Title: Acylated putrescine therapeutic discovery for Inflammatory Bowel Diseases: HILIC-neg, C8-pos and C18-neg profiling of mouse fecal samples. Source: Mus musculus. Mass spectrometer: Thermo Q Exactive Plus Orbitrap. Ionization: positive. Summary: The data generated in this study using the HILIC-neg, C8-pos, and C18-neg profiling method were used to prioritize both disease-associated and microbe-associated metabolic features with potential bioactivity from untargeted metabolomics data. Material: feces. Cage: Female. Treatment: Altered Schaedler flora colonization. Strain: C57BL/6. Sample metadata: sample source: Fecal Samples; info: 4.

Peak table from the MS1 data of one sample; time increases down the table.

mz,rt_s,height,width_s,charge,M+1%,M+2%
808.592,482,7.2e5,8,1,59,-
823.937,482,7.2e5,7,-,-,-
823.268,482,7.0e5,7,1,55,-
746.222,482,6.3e5,8,-,-,-
558.487,482,5.3e5,4,1,33,-
691.753,482,4.2e5,5,2,59,-
1087.300,482,3.3e5,7,1,27,-
552.414,482,5.5e5,7,-,-,-
610.953,483,9.3e5,8,-,-,-
665.656,483,5.1e5,4,1,48,-
599.946,483,8.3e5,10,-,-,-
541.410,483,5.3e5,7,2,88,-
611.204,484,1.1e6,9,2,42,-
541.660,484,7.4e5,8,-,-,-
716.871,484,7.3e5,7,-,-,-
306.277,484,6.7e5,25,-,-,-
680.998,484,3.6e5,8,-,-,-
808.927,484,1.1e6,8,1,18,-
794.585,484,8.9e5,8,-,-,-
552.918,484,5.1e5,9,-,-,-
776.520,484,4.3e5,4,-,-,-
600.197,484,1.2e6,7,2,44,-
600.448,484,9.6e5,7,-,-,-
670.242,484,4.2e5,3,-,-,-
794.251,484,1.3e6,9,1,17,-
752.520,485,7.6e5,6,1,40,-
530.654,485,7.0e5,8,-,-,-
658.483,485,6.0e5,8,2,105,-
589.692,485,5.2e5,6,-,-,-
717.206,485,3.3e5,4,-,-,-
370.387,485,3.2e5,28,-,-,-
449.375,485,1.1e6,4,1,36,-
669.740,485,5.7e5,8,-,-,-
669.489,485,4.0e5,7,2,131,-
872.635,485,3.5e5,7,-,-,-
793.917,485,9.9e5,9,1,53,-
427.394,486,1.7e6,5,1,32,-
737.518,486,8.1e5,5,1,47,-
740.520,486,8.0e5,3,1,48,-
458.436,486,6.7e5,4,-,-,-
